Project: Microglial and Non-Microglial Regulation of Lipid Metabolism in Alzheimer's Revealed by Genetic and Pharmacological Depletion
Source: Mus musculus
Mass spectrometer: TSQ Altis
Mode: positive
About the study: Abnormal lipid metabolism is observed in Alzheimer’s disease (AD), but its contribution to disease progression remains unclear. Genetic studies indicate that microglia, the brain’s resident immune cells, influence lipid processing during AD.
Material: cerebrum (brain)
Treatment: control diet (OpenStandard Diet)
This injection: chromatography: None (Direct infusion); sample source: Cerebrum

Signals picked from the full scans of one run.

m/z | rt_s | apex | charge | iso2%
940.5 | 59 | 1.4e5 | - | -
978.0 | 59 | 1.4e5 | - | -
890.0 | 59 | 1.3e5 | 1 | -
963.8 | 59 | 1.3e5 | 1 | -
674.6 | 60 | 4.2e5 | - | -
701.2 | 60 | 3.3e5 | - | -
687.3 | 60 | 3.3e5 | - | -
627.0 | 60 | 2.2e5 | - | -
913.0 | 60 | 1.9e5 | - | -
671.3 | 60 | 1.5e5 | - | -
870.7 | 301 | 2.8e5 | - | -
690.2 | 302 | 2.8e5 | - | -
691.1 | 302 | 2.1e5 | - | -
640.5 | 304 | 2.2e5 | - | -
620.0 | 305 | 3.0e5 | 1 | -
705.5 | 306 | 5.8e5 | - | -
758.2 | 306 | 2.0e5 | - | -
638.5 | 308 | 5.4e5 | - | -
929.8 | 309 | 5.8e5 | - | -
715.7 | 309 | 4.5e5 | - | -
714.6 | 309 | 4.1e5 | - | -
602.4 | 309 | 3.3e5 | - | -
928.9 | 309 | 1.9e5 | - | -
872.5 | 309 | 3.4e5 | - | -
832.6 | 310 | 1.6e6 | 1 | -
831.7 | 310 | 8.1e5 | - | -
763.8 | 310 | 1.8e5 | - | -
647.2 | 310 | 1.5e5 | - | -
831.0 | 310 | 1.4e5 | - | -
761.6 | 311 | 9.9e5 | - | -
690.4 | 311 | 1.8e5 | - | -
854.1 | 311 | 1.3e5 | - | -
701.6 | 312 | 8.4e5 | - | -
700.3 | 312 | 4.6e5 | - | -
701.0 | 312 | 3.1e5 | - | -
773.4 | 312 | 1.7e5 | - | -
886.8 | 313 | 4.4e5 | 1 | -
612.2 | 313 | 2.2e5 | - | -
779.9 | 313 | 1.4e5 | - | -
827.6 | 313 | 7.6e5 | 1 | -
826.7 | 313 | 3.8e5 | - | -
657.5 | 314 | 1.0e6 | 1 | -
954.5 | 314 | 2.0e5 | - | -
831.6 | 314 | 1.5e5 | - | -
705.7 | 314 | 1.3e5 | - | -
674.3 | 315 | 9.1e5 | 1 | -
811.6 | 315 | 6.4e5 | - | -
899.7 | 315 | 3.1e5 | - | -
723.3 | 315 | 2.9e5 | - | -
899.2 | 315 | 2.3e5 | - | -
779.7 | 316 | 4.9e5 | - | -
946.7 | 316 | 1.9e5 | 1 | -
733.7 | 317 | 4.0e5 | - | -
894.9 | 317 | 1.8e5 | 1 | -
842.7 | 317 | 4.5e5 | 1 | -
972.6 | 317 | 1.8e5 | - | -
729.8 | 317 | 1.7e5 | - | -
655.0 | 317 | 1.5e5 | 1 | -
654.2 | 317 | 1.3e5 | - | -
728.7 | 317 | 1.3e5 | - | -
869.7 | 318 | 8.5e5 | 1 | -
868.7 | 318 | 5.3e5 | - | -
674.6 | 319 | 1.8e5 | - | -
691.5 | 320 | 4.2e5 | - | -
904.8 | 320 | 2.8e5 | 1 | -
786.9 | 320 | 2.1e5 | - | -
757.6 | 321 | 9.5e5 | - | -
651.5 | 321 | 5.2e5 | 1 | -
720.8 | 321 | 3.0e5 | - | -
721.5 | 321 | 2.0e5 | - | -
688.8 | 321 | 1.6e5 | - | -
732.0 | 321 | 1.4e5 | - | -
675.8 | 322 | 4.7e5 | - | -
906.5 | 322 | 2.2e5 | 1 | -
646.9 | 322 | 1.3e5 | - | -
747.9 | 322 | 1.3e5 | - | -
635.4 | 322 | 1.3e5 | - | -
675.2 | 323 | 7.0e5 | 1 | -
830.6 | 324 | 4.0e5 | - | -
738.0 | 324 | 2.2e5 | - | -
678.1 | 325 | 5.7e5 | - | -
880.6 | 325 | 3.7e5 | - | -
677.2 | 325 | 2.9e5 | - | -
678.6 | 325 | 1.8e5 | - | -
748.3 | 325 | 1.6e5 | - | -
673.1 | 325 | 9.7e5 | - | -
855.6 | 325 | 2.9e5 | - | -
856.0 | 325 | 2.0e5 | - | -
726.6 | 325 | 1.4e5 | - | -
725.6 | 325 | 1.4e5 | - | -
641.3 | 326 | 3.5e5 | 1 | -
735.2 | 326 | 2.6e5 | - | -
643.4 | 326 | 1.8e5 | - | -
640.4 | 326 | 1.7e5 | - | -
892.3 | 326 | 1.2e5 | - | -
629.4 | 327 | 9.8e5 | 1 | -
749.1 | 327 | 1.7e5 | - | -
629.9 | 327 | 1.6e5 | - | -
729.5 | 327 | 1.3e5 | - | -
686.4 | 327 | 1.3e5 | - | -
884.8 | 328 | 5.1e5 | 1 | 29
676.6 | 328 | 2.9e5 | - | -
981.5 | 328 | 1.8e5 | - | -
980.8 | 328 | 1.4e5 | 1 | -
858.8 | 329 | 4.7e5 | 1 | -
627.4 | 329 | 3.6e5 | 1 | -
865.6 | 329 | 2.7e5 | 1 | -
864.7 | 329 | 2.1e5 | - | -
715.5 | 329 | 1.7e5 | - | -
600.4 | 329 | 1.7e5 | - | -
613.2 | 329 | 1.5e5 | - | -
746.2 | 330 | 1.8e5 | - | -
613.5 | 330 | 1.7e5 | - | -
744.6 | 331 | 3.7e5 | - | -
619.3 | 331 | 3.2e5 | - | -
618.5 | 331 | 2.9e5 | - | -
956.8 | 331 | 2.6e5 | - | -
750.7 | 331 | 1.8e5 | - | -
669.5 | 332 | 6.6e5 | 1 | 26
785.5 | 332 | 4.9e5 | - | -
916.5 | 332 | 3.3e5 | - | -
918.1 | 332 | 1.3e5 | - | -
890.7 | 333 | 5.7e5 | 1 | -
697.6 | 333 | 1.4e5 | - | -
941.6 | 333 | 4.7e5 | - | -
683.5 | 333 | 4.5e5 | 1 | -
752.2 | 333 | 1.6e5 | - | -
703.1 | 333 | 1.3e5 | - | -
898.2 | 334 | 2.7e5 | - | -
623.6 | 334 | 1.4e5 | - | -
782.6 | 335 | 4.1e6 | 1 | -
643.8 | 335 | 1.3e5 | - | -
701.8 | 336 | 6.0e5 | 1 | -
890.5 | 336 | 2.2e5 | - | -
777.3 | 336 | 2.1e5 | - | -
891.2 | 336 | 2.1e5 | 1 | -
691.2 | 336 | 1.6e5 | - | -
687.7 | 337 | 6.0e5 | - | -
687.2 | 337 | 2.3e5 | - | -
778.6 | 337 | 2.2e5 | - | -
944.6 | 337 | 1.3e5 | - | -
898.8 | 337 | 5.5e5 | - | -
610.4 | 337 | 2.1e5 | - | -
723.6 | 338 | 6.2e5 | - | -
893.6 | 338 | 1.5e5 | 1 | -
901.9 | 338 | 1.2e5 | - | -
750.6 | 339 | 6.8e5 | - | -
848.6 | 339 | 6.4e5 | - | -
870.5 | 340 | 5.4e5 | 1 | -
871.0 | 340 | 2.3e5 | - | -
659.7 | 340 | 1.7e5 | - | -
711.7 | 340 | 1.3e5 | - | -
688.5 | 341 | 2.8e5 | - | -
889.0 | 341 | 2.8e5 | 1 | -
777.7 | 341 | 2.6e5 | - | -
855.5 | 341 | 1.3e5 | - | -
704.3 | 341 | 3.8e5 | 1 | 27
860.7 | 341 | 2.9e5 | - | -
643.3 | 341 | 1.3e5 | - | -
639.5 | 342 | 3.3e5 | - | -
638.7 | 342 | 2.6e5 | - | -
749.9 | 342 | 2.3e5 | - | -
932.7 | 342 | 1.6e5 | - | -
723.1 | 342 | 1.5e5 | - | -
933.3 | 342 | 1.4e5 | 1 | -
932.2 | 342 | 1.4e5 | - | -
700.5 | 343 | 4.0e5 | - | -
905.7 | 343 | 3.7e5 | 1 | -
699.5 | 343 | 1.9e5 | - | -
732.5 | 343 | 1.5e5 | - | -
907.4 | 343 | 1.3e5 | 1 | -
852.5 | 344 | 3.4e5 | - | -
647.5 | 344 | 1.5e5 | - | -
676.4 | 345 | 6.0e5 | 1 | -
778.1 | 345 | 2.1e5 | - | -
746.0 | 345 | 1.5e5 | - | -
903.7 | 345 | 1.3e5 | - | -
773.8 | 345 | 3.6e5 | - | -
772.5 | 345 | 2.5e5 | - | -
864.6 | 345 | 2.0e5 | 1 | -
821.7 | 345 | 2.0e5 | - | -
626.5 | 345 | 1.9e5 | - | -
721.9 | 345 | 1.5e5 | - | -
811.6 | 346 | 1.0e6 | - | -
629.4 | 346 | 5.2e5 | - | -
628.5 | 346 | 5.0e5 | - | -
627.6 | 346 | 2.6e5 | - | -
966.6 | 346 | 1.3e5 | 1 | -
787.7 | 347 | 1.5e6 | - | -
786.6 | 347 | 9.2e5 | - | -
704.8 | 347 | 1.4e5 | - | -
643.7 | 347 | 1.2e5 | - | -
937.7 | 348 | 3.4e5 | - | -
936.6 | 348 | 3.1e5 | - | -
661.6 | 348 | 1.6e5 | - | -
869.6 | 349 | 6.9e5 | - | -
868.6 | 349 | 3.6e5 | - | -
712.4 | 349 | 2.2e5 | 1 | -
846.7 | 349 | 1.4e5 | - | -
657.7 | 349 | 1.4e5 | - | -
